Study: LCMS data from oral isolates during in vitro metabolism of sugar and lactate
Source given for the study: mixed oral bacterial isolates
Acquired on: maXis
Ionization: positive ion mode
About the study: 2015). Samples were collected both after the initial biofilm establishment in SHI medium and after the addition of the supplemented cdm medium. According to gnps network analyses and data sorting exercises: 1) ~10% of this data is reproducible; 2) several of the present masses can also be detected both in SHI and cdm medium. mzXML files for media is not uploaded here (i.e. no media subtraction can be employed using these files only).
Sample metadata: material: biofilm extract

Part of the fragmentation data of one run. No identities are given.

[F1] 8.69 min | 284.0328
105.0724,9 111.0843,8 121.1002,7 124.0210,13 143.0851,8 145.0607,6 155.0819,6 156.1445,7 158.1153,8 167.9972,8 192.1528,7 194.9798,7 198.1859,6 201.0567,6 205.1979,8 215.1044,7 218.9775,6 223.2001,7 224.0413,10 225.0428,8 225.1638,6 227.0371,7 229.1560,9 248.2091,8 254.2909,9 255.1867,7 257.0193,23 259.0063,6 265.9513,7 266.2110,7 270.1971,7 274.1435,8 281.1793,8 282.1875,9 282.2743,6 284.0300,100.

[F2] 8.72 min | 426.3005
115.9653,10 162.9514,10 188.0697,11 212.1229,12 220.9964,10 222.9950,10 226.1324,11 237.2000,10 252.2702,10 254.2750,10 263.0931,9 264.2630,11 270.2841,12 271.2841,10 288.1678,9 308.1654,10 311.0930,10 312.2103,10 314.2038,12 318.2631,10 339.1922,9 351.2538,10 357.1942,9 362.2332,10 363.2604,12 364.9313,14 367.1245,9 367.2217,11 371.2428,9 383.2487,16 397.2241,9 406.2656,12 408.2785,10 424.2805,100 424.7564,13 426.2976,15.

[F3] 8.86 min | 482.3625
104.1067,19 104.1239,10 116.0489,10 125.0033,9 150.1281,10 154.9183,10 166.0630,11 172.1079,11 173.1303,10 184.0697,30 217.2051,13 249.0625,10 263.1383,14 264.1432,11 268.2116,11 288.9183,9 293.1588,11 311.2474,13 329.0611,14 330.2173,11 339.2361,11 362.1688,12 395.9042,11 417.0640,12 421.1259,9 437.2002,11 439.1369,11 439.1973,14 441.1393,11 442.1410,9 443.1711,9 446.8529,9 450.3769,10 461.0702,10 480.2653,10 482.3587,100.

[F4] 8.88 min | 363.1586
105.0704,10 133.1006,14 135.1172,13 140.1414,12 141.0073,12 145.1014,12 148.0166,11 163.1141,11 166.1425,11 183.0868,11 202.0201,11 210.9680,15 214.1189,11 215.9283,12 224.0275,11 224.1079,11 232.0908,11 243.0719,10 253.1750,11 272.0780,11 274.9547,11 275.0900,16 279.1550,13 288.9556,10 296.0668,13 303.1895,11 323.2104,14 325.2151,15 331.0172,15 333.2550,10 333.3330,13 335.8723,13 342.1949,12 359.2434,11 361.2351,31 363.1546,100.

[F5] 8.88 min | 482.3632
104.1072,18 124.9983,8 126.0021,8 137.1419,7 161.0946,7 166.0682,6 172.1158,8 183.9549,7 184.0764,18 185.0578,9 196.9438,9 204.0892,15 217.1055,8 241.2014,9 252.9688,7 261.1760,6 297.0015,7 335.0340,8 363.3174,7 364.1980,6 381.1971,7 415.9761,8 416.0730,8 421.2078,9 439.1288,17 440.1402,10 441.1299,22 442.1280,6 442.2960,7 443.1237,6 457.0706,7 459.1664,7 460.2076,6 465.3075,6 474.1009,6 482.3583,100.

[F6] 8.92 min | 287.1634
91.0561,13 100.9940,12 107.0832,10 125.0255,10 127.0026,12 135.0339,13 139.1090,11 141.0901,13 145.1045,12 146.1004,11 150.9658,13 155.0695,12 161.0972,12 161.1314,11 168.0927,13 171.1121,18 176.1127,10 176.8926,12 184.1264,10 187.1456,10 189.1603,11 204.1956,12 225.0952,12 229.1019,12 233.0924,20 241.1952,11 243.2127,18 244.2306,12 248.0492,11 249.1757,11 251.9827,12 255.2026,11 262.9351,10 269.1610,14 285.2173,19 287.1612,100.

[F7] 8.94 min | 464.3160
98.1049,17 98.9820,15 105.0663,11 119.0850,16 124.9997,14 136.9276,13 137.1315,15 138.1272,17 142.0328,14 147.1173,11 149.1398,13 155.0100,18 173.0190,33 173.0885,12 174.0245,12 184.0706,14 193.1638,16 240.0963,13 280.0768,11 288.1240,15 289.2838,15 290.3612,12 294.9198,12 301.9263,12 302.9438,13 305.2812,19 307.2857,12 328.1196,12 345.2743,14 369.1445,12 421.2672,34 422.2726,21 430.7205,12 442.3379,13 446.2951,61 464.3112,100.

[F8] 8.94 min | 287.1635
115.0520,6 123.1146,9 131.0809,7 143.0875,5 147.1192,6 155.1067,7 157.1034,11 158.0702,7 158.1027,5 160.0934,7 160.1211,6 165.0925,5 171.0800,11 171.1199,6 173.0911,5 175.1078,5 184.9144,6 185.0966,6 187.0857,7 202.1361,5 203.0539,5 203.1844,6 211.9143,5 231.1367,5 238.9104,6 241.1192,6 242.1078,7 246.0722,6 251.1682,6 259.0255,7 267.2088,6 269.1918,8 269.2263,15 271.2159,6 283.9134,6 287.1611,100.

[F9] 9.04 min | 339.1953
97.9946,7 161.9774,10 186.9224,9 198.1354,10 198.9683,8 201.1385,6 205.0895,8 212.0708,8 226.1743,8 230.9763,9 273.1196,9 279.2181,9 287.2361,7 294.9710,8 295.1659,7 296.2097,8 298.1103,11 299.1558,6 303.2318,8 303.3076,11 305.2377,9 308.1235,11 309.1409,9 309.2879,9 310.9666,12 316.1010,8 318.9273,7 322.2448,7 323.2156,9 324.2956,9 325.2742,6 337.1021,15 337.1768,16 337.2377,9 337.2719,27 339.1924,100.

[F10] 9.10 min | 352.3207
93.0697,9 97.1002,7 118.9200,7 135.1148,9 140.1413,7 197.1337,6 209.1277,7 217.1171,8 241.1549,8 245.2267,8 250.0874,7 261.8935,7 263.1963,7 287.9887,7 293.1655,5 294.7522,8 304.7927,7 308.9658,8 311.1482,5 311.1946,5 313.1836,10 314.9449,8 315.2310,6 318.9876,9 321.1452,6 330.2136,6 331.1980,9 333.2112,8 334.1346,8 335.2924,7 338.9648,7 349.0006,6 350.1951,6 350.3055,7 350.3307,7 352.3176,100.

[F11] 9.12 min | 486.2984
108.0967,16 121.0629,16 133.0982,13 154.9926,22 166.0091,13 173.0805,14 181.0994,13 198.9850,12 212.9033,13 255.9501,16 272.0188,16 281.1609,18 281.2670,13 282.1610,26 315.1992,16 337.2120,34 338.2194,19 339.2313,13 345.2335,14 363.8257,15 379.1218,22 391.6548,18 401.1644,19 401.2600,16 406.8928,16 409.2728,15 420.1626,21 425.2310,15 435.7200,14 443.2517,25 444.2526,21 445.2010,15 445.2513,13 468.3849,14 483.3361,14 486.2956,100.

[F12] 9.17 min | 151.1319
72.9832,3 106.0641,2 108.0820,6 115.0584,2 117.0609,2 120.0802,21 121.0867,3 122.0591,2 122.0933,3 132.0830,2 134.0956,38 135.0500,2 135.1038,100 136.1070,14 148.1122,2 149.1178,2 151.1304,29.
